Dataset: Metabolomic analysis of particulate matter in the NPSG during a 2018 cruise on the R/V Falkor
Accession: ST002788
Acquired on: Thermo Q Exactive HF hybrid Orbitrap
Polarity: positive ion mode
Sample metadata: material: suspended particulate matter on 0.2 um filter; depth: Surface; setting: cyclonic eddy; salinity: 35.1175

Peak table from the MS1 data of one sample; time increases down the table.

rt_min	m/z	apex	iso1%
0.24	268.893	6.0e4	-
0.26	352.233	2.4e5	-
0.26	348.238	1.4e5	-
0.26	392.265	1.3e5	-
0.26	100.113	1.2e5	-
0.26	187.945	8.9e4	-
0.26	309.131	7.7e4	-
0.26	388.233	6.7e4	-
0.26	167.154	6.3e4	-
0.26	410.275	6.0e4	-
0.26	222.149	4.9e4	-
0.28	339.142	7.6e4	-
0.28	191.029	7.2e4	-
0.28	75.100	5.5e4	-
0.28	422.238	5.1e4	-
0.29	70.066	1.8e5	-
0.29	136.076	1.8e5	-
0.31	202.922	1.0e5	-
0.31	330.191	8.2e4	-
0.31	138.055	6.3e4	-
0.31	363.221	5.5e4	-
0.32	318.028	5.8e4	-
0.32	358.222	5.6e4	-
0.32	140.143	5.3e4	-
0.35	316.212	1.6e5	-
0.35	108.081	1.2e5	-
0.35	321.210	6.4e4	-
0.35	332.243	6.3e4	-
0.35	427.231	5.8e4	-
0.35	183.113	5.8e4	-
0.35	268.154	5.0e4	-
0.37	149.117	3.0e5	-
0.37	332.207	1.6e5	-
0.37	267.121	1.5e5	-
0.37	244.154	1.4e5	-
0.37	313.163	1.4e5	-
0.37	150.091	1.2e5	-
0.37	147.101	1.0e5	-
0.37	335.978	7.5e4	-
0.37	385.221	7.2e4	-
0.37	281.137	6.4e4	-
0.37	165.068	5.5e4	-
0.39	311.147	1.5e5	-
0.39	123.092	1.5e5	-
0.39	385.184	1.1e5	-
0.39	261.133	6.8e4	-
0.39	226.107	6.6e4	-
0.39	323.147	6.6e4	-
0.39	434.275	6.5e4	-
0.39	122.060	4.6e4	-
0.40	120.972	3.0e5	-
0.40	334.222	2.0e5	-
0.40	94.546	6.8e4	-
0.40	346.186	6.3e4	-
0.40	415.194	6.0e4	-
0.40	295.115	5.9e4	-
0.40	425.215	5.7e4	-
0.40	359.168	5.5e4	-
0.40	112.087	5.4e4	-
0.40	228.934	5.1e4	-
0.40	222.149	5.1e4	-
0.42	295.190	5.3e4	-
0.42	163.098	4.9e4	-
0.43	104.009	9.9e4	-
0.45	88.113	1.1e5	-
0.45	339.179	5.4e4	-
0.45	157.170	5.3e4	-
0.46	295.152	1.0e5	-
0.46	778.829	5.6e4	-
0.46	166.144	5.3e4	-
0.46	83.050	5.1e4	-
0.48	93.041	6.6e4	-
0.48	227.937	6.4e4	-
0.48	319.195	5.1e4	-
0.49	336.326	6.4e4	-
0.49	422.239	5.3e4	-
0.51	240.123	4.7e4	-
0.51	385.221	4.5e4	-
0.53	234.077	1.5e5	-
0.53	369.189	1.1e5	-
0.53	438.270	7.7e4	-
0.53	362.254	5.9e4	-
0.53	159.117	5.0e4	-
0.54	443.226	5.3e4	-
0.54	434.239	4.8e4	-
0.56	105.043	1.2e5	-
0.56	106.972	6.6e4	-
0.56	113.071	5.8e4	-
0.56	268.893	5.5e4	-
0.56	137.060	5.5e4	-
0.56	143.070	4.4e4	-
0.57	196.133	9.0e4	-
0.57	136.105	6.4e4	-
0.57	381.189	6.0e4	-
0.57	307.194	5.5e4	-
0.57	194.085	5.2e4	-
0.57	231.061	4.2e4	-
0.59	367.173	6.9e4	-
0.59	136.087	5.0e4	-
0.60	162.929	6.7e4	-
0.60	398.994	6.1e4	-
0.60	184.105	5.1e4	-
0.60	288.217	4.9e4	-
0.62	383.205	6.9e4	-
0.62	363.221	6.1e4	-
0.62	464.286	5.6e4	-
0.62	122.970	5.5e4	-
0.62	358.222	5.2e4	-
0.62	121.973	4.4e4	-
0.63	140.107	4.9e4	-
0.65	432.259	5.1e4	-
0.66	299.185	5.3e4	-
0.68	404.228	6.5e4	-
0.68	167.118	6.0e4	-
0.68	222.149	5.6e4	-
0.68	147.984	5.5e4	-
0.68	365.236	4.9e4	-
0.68	137.107	4.5e4	-
0.70	202.108	5.5e4	-
0.70	96.089	4.4e4	-
0.70	332.869	4.3e4	-
0.74	157.170	5.4e4	-
0.76	295.190	5.4e4	-
0.77	228.131	5.1e4	-
0.77	216.123	5.1e4	-
0.79	118.123	4.7e4	-
0.80	138.055	5.5e4	-
0.80	141.055	4.4e4	-
0.82	243.159	4.3e4	-
0.83	231.116	5.4e4	-
0.83	398.872	4.8e4	-
0.85	102.034	5.3e4	-
0.86	172.116	5.6e4	-
0.86	167.154	4.9e4	-
0.86	281.174	4.3e4	-
0.86	248.186	4.3e4	-
0.88	448.254	4.7e4	-
0.88	166.046	4.7e4	-
0.88	106.972	4.4e4	-
0.89	266.223	7.8e4	-
0.89	268.154	5.5e4	-
0.89	289.164	5.4e4	-
0.89	336.326	5.0e4	-
0.89	385.221	4.6e4	-
0.89	140.107	4.6e4	-
0.89	321.211	4.2e4	-
0.91	367.094	1.3e5	-
0.91	258.170	7.2e4	-
0.91	402.249	5.8e4	-
0.91	376.197	5.8e4	-
0.91	374.254	5.6e4	-
0.91	187.144	5.1e4	-
0.91	202.108	4.5e4	-
0.92	358.222	5.6e4	-
0.92	119.069	5.4e4	-
0.92	143.070	5.4e4	-
0.92	331.175	4.8e4	-
0.92	140.079	4.6e4	-
0.95	434.239	6.3e4	-
0.95	111.067	5.3e4	-
0.95	422.239	5.3e4	-
0.95	232.118	4.7e4	-
0.95	212.136	4.5e4	-
0.95	244.191	4.5e4	-
0.95	128.107	4.2e4	-
0.97	381.188	5.3e4	-
0.97	221.117	5.2e4	-
0.97	443.226	5.0e4	-
0.97	353.157	4.7e4	-
0.98	273.170	5.4e4	-
0.98	137.107	5.0e4	-
0.98	336.238	5.0e4	-
0.98	161.132	4.9e4	-
0.98	136.087	4.7e4	-
1.00	117.103	5.2e4	-
1.00	464.845	5.2e4	-
1.00	166.144	4.7e4	-
1.00	149.082	4.7e4	-
1.01	300.181	6.0e4	-
1.01	84.056	5.3e4	-
1.01	138.055	4.9e4	-
1.03	173.081	4.3e4	-
1.03	317.159	4.2e4	-
1.05	151.098	4.2e4	-
1.09	358.222	5.1e4	-
1.09	126.092	4.9e4	-
1.12	288.217	6.2e4	-
1.12	319.195	5.7e4	-
1.12	427.231	5.3e4	-
1.15	136.105	5.3e4	-
1.17	385.221	4.9e4	-
1.17	84.045	3.7e4	-
1.18	381.189	5.7e4	-
1.18	240.123	5.7e4	-
1.18	448.254	5.6e4	-
1.18	278.211	4.3e4	-
1.20	331.175	4.2e4	-
1.24	243.159	4.6e4	-
1.24	244.191	4.6e4	-
1.24	99.092	4.6e4	-
1.26	265.143	4.9e4	-
1.26	105.045	4.8e4	-
1.26	161.132	4.8e4	-
1.26	243.207	4.2e4	-
1.28	310.310	4.9e4	-
1.31	278.196	4.2e4	-
1.31	295.115	4.1e4	-
1.31	82.538	4.0e4	-
1.32	167.118	5.5e4	-
1.32	184.097	4.4e4	-
1.32	214.107	4.1e4	-
1.34	173.081	4.4e4	-
1.37	268.154	5.9e4	-
1.37	140.143	4.1e4	-
1.38	172.116	5.1e4	-
1.38	339.179	5.0e4	-
1.40	448.254	5.1e4	-
1.40	232.118	5.0e4	-
1.40	259.154	4.3e4	-
1.40	111.067	3.9e4	-
1.41	251.985	5.5e4	-
1.41	422.275	5.2e4	-
1.41	293.136	5.0e4	-
1.45	140.079	6.0e4	-
1.45	319.195	5.3e4	-
1.45	256.263	5.1e4	-
1.45	87.056	4.6e4	-
1.45	218.102	4.3e4	-
1.46	167.154	5.4e4	-
1.46	336.326	5.2e4	-
1.46	402.248	4.7e4	-
1.46	397.184	4.6e4	-
1.46	415.194	4.4e4	-
1.46	128.107	4.4e4	-
1.48	285.030	5.8e4	-
1.48	396.223	4.3e4	-
1.48	278.211	4.2e4	-
1.49	391.284	1.8e5	-
1.49	434.275	5.5e4	-
1.49	344.207	5.3e4	-
1.49	323.147	4.7e4	-
1.49	288.217	4.0e4	-
1.51	140.107	4.8e4	-
1.51	432.259	4.7e4	-
1.51	381.231	4.5e4	-
1.53	289.165	5.1e4	-
1.53	143.049	4.5e4	-
1.53	119.090	3.8e4	-
1.54	348.202	2.0e5	-
1.56	432.238	1.2e5	-
1.56	415.211	9.6e4	-
1.56	378.309	8.4e4	-
1.56	149.082	4.6e4	-
1.60	277.179	5.6e4	-
1.60	339.253	5.4e4	-
1.60	142.123	4.3e4	-
1.62	295.190	7.4e4	-
1.62	377.303	6.7e4	-
1.62	410.239	6.6e4	-
1.62	309.206	6.0e4	-
1.62	235.132	5.7e4	-
1.62	325.237	5.6e4	-
1.62	310.310	4.9e4	-
1.63	255.159	2.1e5	-
1.63	272.186	1.1e5	-
1.63	158.154	1.0e5	-
1.63	163.075	1.0e5	-
1.63	358.260	6.7e4	-
1.63	222.149	5.6e4	-
1.63	137.107	4.5e4	-
1.63	214.107	4.4e4	-
1.65	192.138	1.2e5	-
1.66	342.266	7.5e4	-
1.66	159.117	6.3e4	-
1.66	360.276	5.9e4	-
1.66	279.158	5.7e4	-
1.66	71.050	5.6e4	-
1.66	271.190	5.5e4	-
1.68	217.107	2.4e5	-
1.68	228.196	1.3e5	-
1.68	161.096	9.6e4	-
1.68	209.154	8.1e4	-
1.68	339.179	5.2e4	-
1.68	249.148	5.0e4	-
1.68	256.154	4.6e4	-
1.68	278.196	4.6e4	-
1.68	200.128	4.1e4	-
1.70	149.060	1.6e5	-
1.70	211.096	1.5e5	-
1.70	101.071	9.9e4	-
1.70	85.077	7.8e4	-
1.70	291.123	7.0e4	-
1.70	139.086	6.2e4	-
1.70	281.174	5.4e4	-
1.70	118.123	5.2e4	-
1.70	212.136	4.8e4	-
1.70	292.212	4.6e4	-
1.70	84.056	4.4e4	-
1.70	101.108	4.4e4	-
1.71	335.190	6.5e4	-
1.71	230.175	5.1e4	-
1.71	167.118	4.7e4	-
1.71	218.102	4.4e4	-
1.71	363.221	4.1e4	-
1.73	232.191	4.6e4	-
1.74	476.307	8.7e4	-
1.74	520.333	5.1e4	-
1.76	138.055	5.6e4	-
1.76	87.056	5.5e4	-
1.76	317.160	4.4e4	-
1.76	388.233	4.1e4	-
1.77	432.281	2.2e5	-
1.77	172.133	2.2e5	-
1.77	161.132	6.5e4	-
1.79	169.122	1.4e5	-
1.80	99.092	1.0e5	-
1.80	198.185	8.9e4	-
1.80	374.254	4.4e4	-
1.80	343.212	4.3e4	-
1.82	266.173	1.2e5	-
1.82	193.144	7.6e4	-
1.82	310.186	4.5e4	-
1.83	327.201	1.2e5	-
1.83	83.086	5.5e4	-
1.83	367.210	4.2e4	-
1.85	157.086	1.9e5	-
1.85	245.186	8.4e4	-
1.85	137.133	5.2e4	-
1.85	110.069	4.9e4	-
1.87	172.105	5.9e4	-
1.87	147.984	5.2e4	-
1.87	223.169	4.3e4	-
1.88	283.175	3.3e5	-
1.91	212.164	1.6e5	-
1.91	230.175	1.1e5	-
1.91	221.117	8.4e4	-
1.91	358.260	7.7e4	-
1.91	385.110	6.5e4	-
1.91	293.136	5.0e4	-
1.93	143.107	1.2e5	-
1.93	168.110	4.2e4	-
1.96	188.958	3.4e5	-
1.96	190.957	2.9e5	-
1.96	399.911	2.8e5	-
1.96	397.912	2.8e5	-
1.96	302.196	1.6e5	-
1.96	147.931	1.1e5	-
1.96	149.931	1.1e5	-
1.96	140.107	5.6e4	-
1.96	140.079	5.4e4	-
1.96	136.105	5.2e4	-
1.96	157.122	4.7e4	-
1.96	149.082	4.3e4	-
1.98	167.107	3.1e5	-
1.99	112.076	3.1e5	-
1.99	307.118	1.4e5	-
1.99	98.069	1.0e5	-
1.99	127.112	8.5e4	-
1.99	191.107	8.3e4	-
1.99	339.244	6.6e4	-
1.99	331.175	6.2e4	-
2.01	152.128	1.3e5	-
2.01	152.107	1.2e5	-
2.01	117.103	1.2e5	-
2.01	231.170	1.1e5	-
2.01	117.091	9.3e4	-
2.01	153.127	8.0e4	-
2.01	228.159	7.9e4	-
2.01	289.165	6.0e4	-
2.01	268.154	5.9e4	-
2.01	243.207	4.4e4	-
2.02	209.117	1.7e5	-
2.02	260.149	1.7e5	-
2.02	192.102	8.8e4	-
2.02	207.138	7.5e4	-
2.02	243.159	6.1e4	-
2.02	339.179	6.0e4	-
2.02	404.228	6.0e4	-
2.02	450.270	5.8e4	-
2.02	128.107	5.7e4	-
2.02	295.115	4.7e4	-
2.02	336.326	4.6e4	-
2.04	234.134	2.5e5	-
2.04	107.086	2.4e5	-
2.04	199.097	2.4e5	-
2.04	124.084	2.4e5	-
2.04	198.149	2.2e5	-
2.04	308.170	2.2e5	-
2.04	201.112	2.2e5	-
2.04	119.086	2.2e5	-
2.04	111.044	2.1e5	-
2.04	212.149	2.1e5	-
2.04	185.117	2.0e5	-
2.04	226.144	1.6e5	-
2.04	283.154	1.6e5	-
2.04	131.070	1.6e5	-
2.04	241.107	1.4e5	-
2.04	223.133	1.3e5	-
2.04	168.102	1.2e5	-
2.04	301.126	1.1e5	-
